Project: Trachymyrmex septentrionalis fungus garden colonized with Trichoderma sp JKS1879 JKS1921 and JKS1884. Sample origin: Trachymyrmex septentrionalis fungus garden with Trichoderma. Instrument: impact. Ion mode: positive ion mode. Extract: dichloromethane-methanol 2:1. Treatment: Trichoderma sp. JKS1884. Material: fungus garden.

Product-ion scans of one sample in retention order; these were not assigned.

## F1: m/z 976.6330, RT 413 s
211.1472;0.8
270.1447;3.6
271.1298;1.2
324.2298;1.7
325.2244;0.9
353.2178;1.7
366.2372;0.9
368.2562;1.4
369.2124;0.7
383.2269;3.6
384.2295;1.1
409.2776;1.4
410.2799;1.0
439.2889;0.7
465.3069;0.8
482.2941;3.4
483.2814;1.1
549.3214;0.7
567.3539;2.5
568.3467;2.3
730.4847;6.2
731.4874;2.4
732.4980;0.7
761.4907;0.7
762.5005;0.7
916.6078;1.7
917.6204;0.8
976.6353;100.0

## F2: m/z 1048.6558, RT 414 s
242.1551;1.4
256.1242;1.8
257.1252;1.3
258.1198;1.4
281.1451;2.0
284.3272;2.2
355.1976;2.9
368.2537;2.9
369.2589;1.8
455.2554;1.6
467.3141;3.2
468.2740;2.1
468.3185;1.6
524.3315;1.9
553.3381;2.8
758.5193;7.8
759.5172;3.7
944.6489;9.6
945.6532;6.9
962.6475;2.8
990.6514;4.9
991.6714;2.3
1004.6706;35.9
1005.6689;21.9
1006.6788;9.6
1007.6755;1.8
1046.6722;10.3
1048.6569;100.0

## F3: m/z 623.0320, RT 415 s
183.1522;5.8
211.1453;14.3
289.9416;7.6
291.9356;4.2
296.1962;9.1
324.2276;11.6
329.9571;4.7
331.9550;9.0
333.9477;4.1
351.9603;8.0
353.9545;4.5
373.9637;5.6
381.2493;4.5
393.9706;21.1
409.2809;4.9
413.9759;14.9
415.9723;13.0
455.9857;18.6
457.9825;6.3
475.9926;21.9
477.9884;39.6
478.9883;4.9
540.0057;97.5
541.0089;13.2
558.0166;31.5
559.0239;4.0
623.0328;100.0

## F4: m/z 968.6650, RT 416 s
118.1275;3.4
213.1947;6.0
231.2077;5.7
255.1697;13.8
256.1698;7.3
259.1294;3.8
270.2177;11.6
288.2288;4.1
340.2573;26.4
341.2575;5.7
346.2584;11.9
354.2368;5.2
366.2368;4.5
368.2534;64.6
369.2566;15.9
377.2641;4.2
453.3071;63.0
454.3093;12.8
467.3191;3.2
510.3254;66.4
511.3286;12.9
516.3616;4.7
613.3696;100.0
614.3753;37.8
615.3788;13.4
623.4158;13.6
624.4190;4.9
722.5118;7.5

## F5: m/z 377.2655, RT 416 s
95.0917;5.2
121.1046;6.6
135.1220;4.6
142.0826;6.4
149.1364;7.3
157.1041;100.0
158.1061;10.4
159.1200;47.8
171.1190;14.8
183.1183;11.1
185.1342;8.9
195.1168;5.0
197.1340;13.0
199.1496;7.4
209.1321;6.9
211.1518;13.3
223.1511;9.3
224.1521;4.7
225.1637;6.2
237.1627;6.0
238.1704;4.3
249.1621;4.5
251.1805;20.6
252.1857;17.1
253.1919;11.8
269.1328;10.9
375.3100;5.2
377.2668;23.0

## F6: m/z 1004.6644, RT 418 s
211.1421;0.6
213.1979;0.6
215.1793;0.8
256.1281;0.8
296.1960;1.8
355.1978;1.5
368.2564;2.0
369.2471;0.6
381.2456;1.2
440.2505;1.8
454.2647;1.7
467.3201;1.3
468.3215;0.9
524.3458;1.0
612.4040;0.9
667.3823;1.0
756.5118;1.0
758.5155;8.9
759.5201;4.3
760.5129;1.6
823.4651;0.6
893.5212;0.6
906.5582;0.7
942.6245;0.7
944.6383;1.4
945.6461;1.5
1002.6501;11.9
1004.6647;100.0

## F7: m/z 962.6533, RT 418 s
256.1294;0.9
270.2177;0.6
328.2468;0.6
355.2009;0.6
366.2383;1.2
368.2580;0.9
369.2097;0.9
451.2921;1.2
467.3148;0.9
468.2697;0.7
508.3109;1.1
524.3474;0.6
613.3719;0.7
758.5164;4.6
759.5295;1.9
760.5293;0.6
962.6529;100.0

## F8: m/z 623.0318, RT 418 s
183.1509;3.9
211.1449;9.6
287.9458;5.2
289.9433;7.6
296.1961;5.2
324.2270;8.8
331.9524;12.0
333.9454;3.8
351.9592;7.3
353.9543;4.8
393.9695;21.3
395.9650;3.8
413.9785;11.1
415.9720;11.2
455.9856;20.4
457.9814;5.9
475.9927;18.6
477.9876;36.1
478.9876;4.9
540.0046;95.5
541.0090;9.9
558.0148;31.7
619.4379;26.3
620.4429;33.5
621.4471;10.6
623.0312;100.0

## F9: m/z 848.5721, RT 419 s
125.0038;1.4
184.0748;68.1
185.0787;3.7
497.2799;2.1
602.4242;20.6
603.4275;7.8
788.5520;5.9
789.5535;2.6
848.5735;100.0

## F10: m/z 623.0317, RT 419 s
211.1443;9.1
269.9359;4.4
287.9473;4.4
289.9441;5.7
290.9264;4.5
291.9371;4.0
296.1956;4.5
311.9456;4.6
324.2296;5.7
329.9591;3.8
331.9535;12.3
351.9598;8.0
353.9562;4.8
393.9694;24.1
413.9763;14.6
415.9728;14.6
455.9863;21.0
457.9841;5.7
475.9909;22.6
477.9888;43.6
478.9865;5.3
540.0052;100.0
541.0105;13.9
558.0172;38.1
559.0192;4.4
619.4402;7.2
620.4434;9.5
623.0332;94.1

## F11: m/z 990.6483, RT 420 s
296.1975;0.6
440.2543;0.6
510.3312;0.5
511.3302;0.7
519.2605;0.9
744.5005;7.4
745.5058;2.9
746.5066;0.6
930.6277;1.5
931.6334;0.9
988.6356;3.0
990.6497;100.0

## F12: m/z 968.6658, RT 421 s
213.2014;4.6
241.1550;17.1
255.1731;8.8
270.1833;5.5
270.2184;17.7
286.2331;5.3
326.2427;26.1
328.2466;6.1
340.2601;8.6
346.2576;16.8
354.2376;89.4
355.2383;20.2
366.2386;5.9
368.2530;34.7
369.2607;8.3
425.3083;5.9
451.2888;5.1
453.3060;100.0
454.3097;27.6
459.3410;6.7
467.3268;4.5
497.2766;11.4
510.3285;92.7
511.3320;22.3
516.3623;8.0
623.4124;19.3
624.4180;6.6
722.5158;9.2

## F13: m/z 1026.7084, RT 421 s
213.1974;7.2
255.1706;17.1
270.1850;5.0
270.2170;17.6
286.2369;7.9
340.2580;30.1
341.2646;5.9
368.2537;100.0
369.2566;22.7
372.2742;3.9
390.2838;21.4
391.2897;4.6
439.3292;5.7
456.3414;4.0
467.3212;94.7
468.3246;24.5
469.3276;6.7
503.3672;9.4
504.3742;4.2
524.3438;86.7
525.3465;28.6
526.3506;4.6
560.3890;14.6
561.3901;5.0
637.4276;28.4
638.4340;9.4
736.5378;6.9
1022.6682;6.1

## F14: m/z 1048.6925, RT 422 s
181.1367;1.2
256.1261;1.9
298.3455;2.4
368.2491;3.8
369.2147;2.1
369.2579;1.6
409.2759;1.2
440.2641;1.3
441.2517;1.3
454.2662;1.9
455.2584;1.3
467.3214;3.3
468.2858;1.2
468.3330;1.5
524.3459;2.6
525.3602;1.9
554.3251;1.2
609.3599;1.8
667.3768;1.2
680.4354;1.1
758.5159;8.2
759.5350;1.6
944.6504;3.2
945.6405;1.4
990.6472;3.9
991.6498;1.4
1046.6740;30.0
1048.6902;100.0

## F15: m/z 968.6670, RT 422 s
199.1821;5.3
213.1945;3.6
255.1716;20.9
256.2015;6.6
270.2167;10.5
328.2437;4.8
340.2581;28.7
341.2614;9.0
346.2578;17.1
354.2376;12.7
368.2531;100.0
369.2572;25.5
445.3279;4.7
453.3063;48.6
454.3094;12.8
459.3407;3.9
467.3212;63.6
468.3235;16.2
502.3473;4.9
510.3276;52.1
511.3327;13.3
516.3648;4.1
524.3437;44.5
525.3467;14.3
623.4133;27.6
624.4167;9.9
722.5160;9.8
723.5150;3.4

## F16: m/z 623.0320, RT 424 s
211.1451;6.9
289.9427;5.0
290.9269;4.1
291.9394;4.6
296.1962;4.3
311.9448;4.1
324.2278;5.2
329.9568;4.1
331.9539;10.3
333.9487;3.9
349.9624;4.1
351.9592;7.4
353.9554;5.8
393.9715;20.9
413.9750;15.0
415.9711;15.5
455.9877;20.0
457.9832;4.8
475.9927;20.6
477.9891;39.8
478.9872;5.0
540.0054;100.0
541.0081;10.9
558.0159;31.4
559.0187;4.1
623.0320;100.0

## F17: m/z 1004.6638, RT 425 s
215.1754;1.8
256.1339;0.9
263.1301;0.8
268.1656;1.0
296.1951;2.0
353.2144;0.8
355.1953;2.0
368.2534;0.8
369.2118;1.3
381.2487;1.6
409.2858;1.1
440.2501;1.1
442.2654;0.8
454.2654;4.3
455.2675;1.1
509.3141;0.8
626.4202;1.6
663.3151;0.8
667.3842;1.0
756.4966;1.5
758.5150;6.7
759.5133;3.3
760.5294;0.7
761.5015;0.9
944.6483;3.4
945.6393;1.1
1002.6494;18.4
1004.6656;100.0

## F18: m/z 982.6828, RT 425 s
213.1957;8.0
255.1706;17.6
256.1711;5.7
270.1834;4.1
270.2167;16.0
286.2363;4.0
340.2587;27.3
341.2596;5.5
346.2587;17.6
366.2368;8.4
368.2531;100.0
369.2547;17.6
453.3057;53.8
454.3083;8.1
459.3436;7.9
465.3070;7.8
467.3212;40.7
468.3261;11.4
510.3279;58.5
511.3287;9.2
516.3623;11.6
522.3299;7.3
524.3427;39.6
525.3463;10.6
623.4101;22.5
624.4144;4.4
637.4266;8.2
722.5188;5.5

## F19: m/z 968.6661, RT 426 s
213.1974;9.7
255.1708;17.9
256.1688;6.6
268.2268;3.7
270.2180;16.6
286.2373;4.5
326.2427;4.0
328.2463;4.2
340.2584;29.2
341.2603;6.6
346.2569;15.8
354.2378;13.0
355.2438;3.5
368.2534;91.1
369.2563;18.2
453.3057;100.0
454.3088;25.0
455.3130;4.8
459.3402;6.9
510.3268;100.0
511.3300;27.1
512.3322;5.7
516.3612;6.8
517.3651;3.3
623.4124;22.4
624.4132;7.6
722.5178;7.4
723.5237;3.7

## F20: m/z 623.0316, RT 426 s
211.1442;3.7
269.9381;4.9
289.9448;4.9
291.9408;3.7
324.2290;4.2
329.9611;4.1
331.9538;8.7
351.9614;5.9
353.9570;3.8
393.9682;16.1
413.9749;12.8
415.9713;12.3
455.9857;15.2
457.9807;6.2
475.9933;17.3
477.9885;32.6
478.9874;4.2
540.0049;92.6
541.0082;9.7
558.0168;27.6
559.0168;3.8
623.0316;100.0

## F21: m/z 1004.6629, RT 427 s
756.5005;8.4
757.5028;3.5
758.5126;6.1
759.5166;2.9
1002.6486;100.0
1004.6617;90.1

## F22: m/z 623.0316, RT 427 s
125.9941;3.4
211.1478;5.7
269.9369;4.4
287.9468;5.2
289.9431;5.2
290.9276;3.6
324.2262;5.6
329.9583;4.4
331.9524;9.3
351.9601;10.2
353.9552;4.9
373.9629;3.6
393.9707;19.8
413.9757;12.7
415.9737;13.9
455.9876;19.1
457.9847;5.5
475.9927;19.6
477.9895;35.6
540.0061;100.0
541.0120;10.6
558.0153;30.8
559.0250;4.0
623.0316;92.0

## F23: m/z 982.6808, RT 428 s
182.1192;8.4
213.1984;13.2
253.1558;45.2
255.1693;10.6
270.2171;27.6
286.2394;6.5
338.2430;29.5
340.2569;16.0
341.2182;6.8
346.2578;19.5
354.2388;13.1
366.2382;100.0
367.2422;22.4
368.2525;55.6
369.2560;13.5
453.3058;24.0
465.3070;75.0
466.3101;22.9
467.3195;36.9
468.3253;11.1
510.3283;16.6
516.3643;11.9
522.3284;48.5
523.3326;16.4
524.3425;44.1
525.3453;15.3
635.4122;14.1
637.4238;12.5

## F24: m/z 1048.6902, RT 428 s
758.5139;3.7
759.5208;2.0
944.6420;1.8
945.6460;0.9
1046.6744;0.5
1048.6920;100.0

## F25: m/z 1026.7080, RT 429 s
213.1965;9.9
255.1697;16.7
270.2175;19.3
271.2220;4.6
286.2382;6.5
340.2589;27.1
341.2625;6.6
368.2528;100.0
369.2559;23.2
370.2591;3.8
390.2842;16.8
391.2886;4.1
439.3286;5.2
456.3433;4.7
467.3224;91.9
468.3255;24.3
469.3272;3.8
503.3680;12.5
504.3737;4.2
524.3438;70.4
525.3458;22.1
542.3801;3.7
560.3907;16.2
561.3906;6.4
637.4277;21.5
638.4329;7.6
736.5298;9.4
737.5368;4.6

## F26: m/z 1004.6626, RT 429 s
255.1663;1.0
256.1245;1.1
296.1888;1.1
340.2559;1.1
355.1998;1.2
368.2517;5.2
369.2121;1.6
381.2486;1.1
440.2511;1.0
454.2585;1.8
467.3179;3.5
468.2769;0.9
468.3337;1.1
485.3512;0.9
524.3452;3.1
637.4242;1.1
667.3746;1.6
681.3881;0.9
730.4918;1.9
756.5026;2.3
757.5093;0.9
758.5170;4.3
759.5185;1.7
942.6290;1.1
944.6351;1.4
945.6437;1.2
1002.6511;41.9
1004.6653;100.0

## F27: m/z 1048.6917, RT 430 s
256.1260;1.2
296.2014;0.7
355.1934;0.5
368.2562;0.8
369.2074;0.7
409.2729;0.7
440.2449;0.8
441.2587;0.5
454.2685;0.9
455.2562;0.7
467.3168;1.5
468.2869;0.6
468.3220;0.7
469.2678;0.8
524.3447;0.6
567.3538;0.5
758.5111;4.2
759.5143;2.0
760.5088;0.6
774.5099;1.8
775.5143;1.2
944.6502;1.6
945.6391;0.7
945.6818;0.6
990.6478;1.0
991.6702;0.6
1046.6830;13.2
1048.6929;100.0

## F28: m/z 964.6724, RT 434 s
213.1981;4.4
255.1699;25.6
256.1743;3.5
268.2268;4.9
270.1819;3.9
270.2176;7.3
328.2478;19.8
329.2515;4.1
340.2583;34.7
341.2629;5.9
368.2535;100.0
369.2562;18.6
370.2574;3.3
438.3300;2.2
439.3258;4.4
441.3303;6.0
453.3059;5.1
467.3219;75.4
468.3248;20.2
469.3278;3.6
498.3506;5.5
510.3287;6.1
524.3431;62.5
525.3460;14.9
526.3458;2.3
637.4258;12.5
638.4305;3.7
736.5345;3.8

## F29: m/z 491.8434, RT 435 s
109.1079;6.3
127.1156;18.5
143.1204;18.5
156.1394;8.4
157.1361;11.9
173.1335;23.4
184.1347;42.2
185.1333;15.8
185.1661;7.3
213.1591;5.3
213.2009;11.9
242.1527;4.6
255.1713;14.4
255.2080;6.0
270.1789;8.6
270.2177;100.0
271.2200;8.7
284.1965;3.5
327.2307;3.9
340.2605;6.9
341.2197;5.5
368.2521;16.5
369.2837;38.5
370.2909;8.1
449.3003;4.5
467.3230;6.6
482.3689;14.7
483.3794;6.3

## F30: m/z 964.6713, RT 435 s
213.1994;6.5
255.1709;23.9
256.1324;8.0
256.1722;7.2
268.2314;5.8
270.2163;7.8
328.2464;25.5
329.2543;5.6
340.2586;31.4
341.2609;5.6
368.2529;100.0
369.2170;7.8
369.2552;20.1
377.3148;6.2
441.3309;7.7
453.3063;22.3
467.3214;55.9
468.2877;8.2
468.3271;25.4
469.2741;4.9
469.3202;7.8
498.3550;6.6
510.3274;27.3
511.3291;7.2
524.3425;45.8
525.3424;13.9
526.3646;4.4
637.4336;6.3

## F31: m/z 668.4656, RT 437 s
105.0746;6.4
123.1238;6.6
142.0292;89.8
143.0365;6.4
161.1380;6.3
163.1393;4.7
175.1509;4.8
191.1810;7.9
217.1973;6.0
237.1166;11.4
241.1948;4.8
243.2115;4.8
263.0672;4.9
267.0606;6.0
282.0880;6.2
337.2270;4.5
387.1098;9.6
388.1138;8.6
481.2886;6.4
509.4296;4.7
510.4297;5.2
591.4228;4.4
622.0203;13.3
632.4431;38.9
633.4453;17.5
650.4522;100.0
651.4548;35.9
652.4586;9.1

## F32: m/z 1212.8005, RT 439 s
255.1702;6.2
270.2172;14.5
286.2378;6.0
340.2593;13.2
368.2534;55.7
369.2579;12.0
439.3265;4.5
456.3434;5.4
467.3216;91.2
468.3238;25.3
469.3265;4.0
510.3305;3.9
524.3433;100.0
525.3472;30.7
526.3478;5.0
576.3733;82.4
577.3767;27.1
578.3795;5.5
637.4279;65.8
638.4302;26.5
639.4328;5.6
689.4575;20.2
690.4620;8.3
736.5342;17.9
737.5375;7.2
746.4800;46.5
747.4822;19.8
748.4836;4.2

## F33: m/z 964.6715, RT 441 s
213.1979;6.2
255.1710;20.1
256.1722;3.7
268.2278;4.0
270.1822;4.2
270.2173;8.1
328.2472;17.4
329.2504;3.0
340.2580;35.2
341.2608;6.6
368.2537;100.0
369.2565;21.5
381.3103;2.8
438.3300;2.9
439.3294;4.1
441.3305;9.5
467.3207;78.1
468.3240;17.7
469.3244;5.2
498.3529;7.7
524.3427;55.9
525.3474;14.7
526.3478;3.1
637.4263;11.9
638.4297;4.8
736.5333;4.2
960.6365;3.9
961.6434;5.8

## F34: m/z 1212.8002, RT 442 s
255.1709;6.9
270.2166;15.2
286.2375;6.3
340.2586;16.2
368.2533;63.9
369.2566;13.4
439.3296;4.7
456.3434;4.4
467.3216;93.0
468.3249;28.1
469.3283;4.3
524.3427;100.0
525.3467;32.6
526.3501;4.6
558.3604;6.3
576.3737;68.4
577.3766;21.7
578.3804;5.2
637.4283;55.8
638.4311;22.7
639.4337;4.4
689.4584;18.7
690.4634;7.1
728.4710;4.6
736.5336;12.8
737.5362;6.6
746.4799;41.7
747.4827;18.6

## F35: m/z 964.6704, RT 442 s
213.2001;8.9
255.1711;32.0
256.1267;6.8
268.2349;7.4
270.1464;7.0
270.1829;6.4
270.2198;14.4
328.2468;16.5
329.2527;8.7
340.2589;44.5
341.2670;9.3
368.2545;100.0
369.2141;8.2
369.2563;25.5
439.3227;7.8
441.3267;7.3
453.3091;8.9
467.3221;69.3
468.2780;11.5
468.3307;20.7
498.3499;5.9
510.3284;6.4
524.3463;51.6
525.3426;15.2
637.4299;6.6
960.6413;8.7
961.6397;14.7
962.6514;7.2

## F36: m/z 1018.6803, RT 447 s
184.0760;0.8
482.3359;0.5
538.3542;0.8
744.5005;1.6
745.5053;1.0
772.5328;3.2
773.5438;1.4
806.5720;0.8
808.5858;0.6
958.6705;0.7
1016.6678;2.1
1018.6831;100.0

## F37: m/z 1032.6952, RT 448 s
256.1273;1.6
270.1366;1.3
340.2598;1.8
368.2587;1.2
370.2094;1.1
385.2168;1.4
440.2520;1.4
467.3300;2.4
468.2770;1.5
524.3443;2.7
525.3375;1.9
553.2580;2.4
554.2567;1.6
566.3846;1.1
585.3656;1.1
612.4102;1.2
630.4116;1.2
739.4260;1.1
756.4975;3.2
758.5154;7.0
759.5290;2.8
760.5198;1.2
806.5593;1.1
840.5109;2.6
944.6431;2.8
945.6404;4.1
1030.6801;34.2
1032.6992;100.0

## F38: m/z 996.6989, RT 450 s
213.1972;8.1
255.1713;14.7
256.1695;4.3
268.2267;3.7
270.2175;12.6
286.2383;4.3
340.2588;28.1
341.2617;5.9
356.2774;3.6
368.2538;92.7
369.2563;18.8
374.2886;16.1
375.2941;3.4
453.3062;86.3
454.3094;21.1
455.3126;3.7
467.3219;14.8
468.3286;3.5
487.3713;6.8
510.3275;100.0
511.3312;28.4
512.3334;4.5
538.3594;5.2
544.3951;7.5
623.4110;31.2
624.4142;8.9
722.5187;9.1
723.5217;4.0

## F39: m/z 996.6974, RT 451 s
213.1971;11.8
255.1713;22.3
256.1718;6.2
270.2167;12.9
284.2332;8.0
286.2376;5.8
340.2589;30.2
341.2607;7.8
354.2359;10.9
368.2534;100.0
369.2576;27.9
374.2912;11.4
382.2698;13.0
453.3058;68.6
454.3116;17.2
459.3422;5.5
467.3219;50.3
468.3259;13.3
481.3349;11.8
482.3377;6.4
510.3271;69.5
511.3297;18.1
524.3439;22.9
525.3457;6.1
538.3614;21.0
539.3625;8.4
623.4127;17.8
722.5171;6.1

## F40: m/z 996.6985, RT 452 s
100.1171;28.7
213.1972;23.3
241.1559;19.1
255.1711;34.1
270.2169;49.9
326.2421;33.9
340.2610;16.9
354.2380;77.5
355.2409;26.0
355.2701;13.9
368.2526;71.5
369.2558;18.1
369.2809;13.0
374.2937;15.5
382.2685;80.9
383.2712;16.1
453.3054;100.0
454.3072;34.8
467.3199;41.5
481.3351;64.0
482.3401;23.0
510.3280;84.4
511.3263;26.0
524.3458;20.9
538.3619;49.9
539.3618;14.9
623.4129;20.1
651.4423;12.0

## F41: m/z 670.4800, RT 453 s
113.0680;2.4
123.1218;2.1
142.0296;100.0
149.1377;2.0
161.1383;2.0
163.1451;5.7
175.1480;2.3
191.1825;6.1
205.1953;2.1
219.1803;2.4
231.2139;3.8
301.1561;3.0
301.2558;2.2
305.2513;2.1
369.2130;2.5
511.4487;4.9
575.4107;2.4
593.4382;5.4
594.4288;2.4
622.0300;2.6
634.4587;22.2
635.4706;7.3
636.4662;2.0
652.4706;57.0
653.4737;24.0
654.4745;4.4

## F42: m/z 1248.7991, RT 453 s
184.0738;13.1
215.1771;3.6
220.0579;3.7
328.2383;3.8
368.2505;3.5
369.2207;9.3
384.2228;9.7
409.2814;9.2
454.2654;3.4
467.3242;5.8
468.2831;7.1
469.2639;23.8
470.2679;9.1
471.2691;3.5
553.3439;3.6
574.3179;3.3
593.2858;6.8
618.3819;5.8
652.4694;5.4
744.4895;3.3
772.5396;3.7
774.5092;9.4
788.5119;7.2
837.4821;6.5
838.4729;5.1
1204.8044;6.8
1246.7803;4.7
1248.8015;100.0

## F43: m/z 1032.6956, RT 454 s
368.2551;0.7
524.3453;0.6
593.2764;11.7
594.2794;2.3
595.2785;0.5
758.5164;5.0
759.5182;2.2
944.6503;3.0
945.6569;1.3
946.6440;0.9
1030.6816;6.2
1032.6978;100.0

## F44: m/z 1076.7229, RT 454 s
157.1049;2.5
184.0754;2.1
211.1431;2.7
271.1266;1.8
341.1406;3.6
354.2424;1.9
383.2298;2.1
384.2241;3.7
454.2673;2.6
482.3039;2.0
524.3446;3.2
539.2396;3.1
541.2425;2.9
567.3484;4.7
568.3123;1.9
593.2720;32.0
594.2804;11.6
595.2858;4.0
652.4684;2.1
667.3729;1.7
688.4402;1.7
758.5170;5.5
774.5094;2.1
775.5208;1.7
944.6433;2.7
1018.6436;1.7
1074.7179;6.7
1076.7235;100.0

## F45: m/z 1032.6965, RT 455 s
191.1119;0.7
256.1291;1.4
263.1300;0.8
277.2135;0.6
368.2544;1.7
375.3043;0.6
384.1987;0.6
392.2580;0.6
409.2850;0.6
467.3071;0.6
468.3310;0.9
469.2667;0.8
469.3484;0.6
491.3086;0.7
524.3428;0.7
593.2767;14.3
594.2748;3.0
595.2713;1.1
632.4170;0.7
646.4437;0.7
758.5231;4.6
759.5250;3.6
806.5629;0.6
942.6486;0.6
944.6561;2.9
945.6585;1.1
1030.6847;13.6
1032.6986;100.0

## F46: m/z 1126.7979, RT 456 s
213.1972;6.4
255.1702;8.1
270.2184;18.7
286.2375;10.9
340.2592;17.3
341.2606;4.1
368.2535;73.9
369.2581;17.5
439.3237;5.1
456.3420;7.0
467.3214;96.6
468.3240;28.5
469.3293;4.9
488.3551;14.0
489.3580;5.7
490.3716;17.7
491.3770;6.6
524.3432;100.0
525.3465;29.2
526.3472;5.1
603.4581;5.6
637.4282;46.1
638.4307;18.5
658.4612;9.1
659.4636;4.1
660.4783;13.8
736.5311;16.0
737.5383;4.9

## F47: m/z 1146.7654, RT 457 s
184.0749;1.1
187.1323;0.9
368.2556;3.2
369.2529;0.9
375.3017;1.0
409.2808;0.9
441.2467;1.0
454.2703;1.1
467.3223;3.1
468.2917;1.7
524.3444;2.8
525.3477;2.4
526.3432;1.0
539.3263;1.5
553.3388;0.9
567.3496;1.2
577.5188;2.7
578.5302;1.1
637.4249;2.4
736.5286;1.0
758.5137;5.1
759.5139;1.8
944.6427;1.5
945.6465;1.2
1032.6719;2.3
1033.6869;1.3
1144.7476;2.2
1146.7662;100.0

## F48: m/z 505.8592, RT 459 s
101.0761;3.0
109.1070;5.5
127.1159;16.6
128.1075;2.7
143.1200;20.4
151.1124;3.1
156.1410;10.6
157.1363;12.6
184.1353;29.7
185.1326;5.1
185.1684;4.7
213.1603;6.4
213.1967;12.1
255.1712;17.8
256.1712;3.2
270.2177;100.0
271.2216;14.9
286.2347;3.8
340.2586;8.6
341.2150;5.4
352.2638;3.0
368.2542;16.1
369.2849;34.3
370.2900;7.4
467.3173;6.8
482.3704;12.4
483.3719;3.5
504.3283;3.2

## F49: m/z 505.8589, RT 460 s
127.1164;15.2
143.1232;13.3
149.1326;8.9
156.1425;16.5
157.1337;14.6
184.1332;35.4
185.1379;19.1
213.1619;12.2
213.1980;11.6
270.1772;11.4
270.2182;100.0
271.2202;26.3
272.2234;9.5
340.2583;9.4
368.2513;25.7
369.2850;50.3
444.3052;19.6
445.3046;9.6
463.3094;17.5
465.2989;87.2
465.3347;56.8
466.2905;17.3
467.3114;13.4
467.3399;11.5
482.3671;18.0
483.3699;10.0
503.3210;9.8
504.3299;39.6

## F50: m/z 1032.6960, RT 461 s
184.0759;1.8
368.2486;1.7
467.3218;1.6
468.2770;0.7
524.3380;1.2
591.5214;0.5
631.4196;0.5
637.4144;0.6
758.5175;4.3
759.5204;2.7
760.5101;0.7
778.5366;0.6
788.5550;0.6
944.6398;0.9
945.6440;0.5
1030.6680;1.4
1032.6954;100.0

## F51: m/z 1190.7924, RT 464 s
184.0768;1.0
270.1420;1.9
270.1852;1.1
271.1412;1.2
340.2597;2.0
368.2555;2.3
383.2241;2.1
409.2739;1.8
467.3168;3.0
482.2946;7.8
497.3231;1.8
508.3120;1.2
524.3411;1.3
525.3386;1.3
553.3268;1.9
567.3474;14.0
568.3477;4.9
582.3741;1.3
589.5630;1.0
604.5488;1.2
605.5527;1.3
637.4181;1.9
730.4733;1.4
758.5110;6.9
759.5414;1.7
977.6248;1.4
1188.7726;7.7
1190.7933;100.0
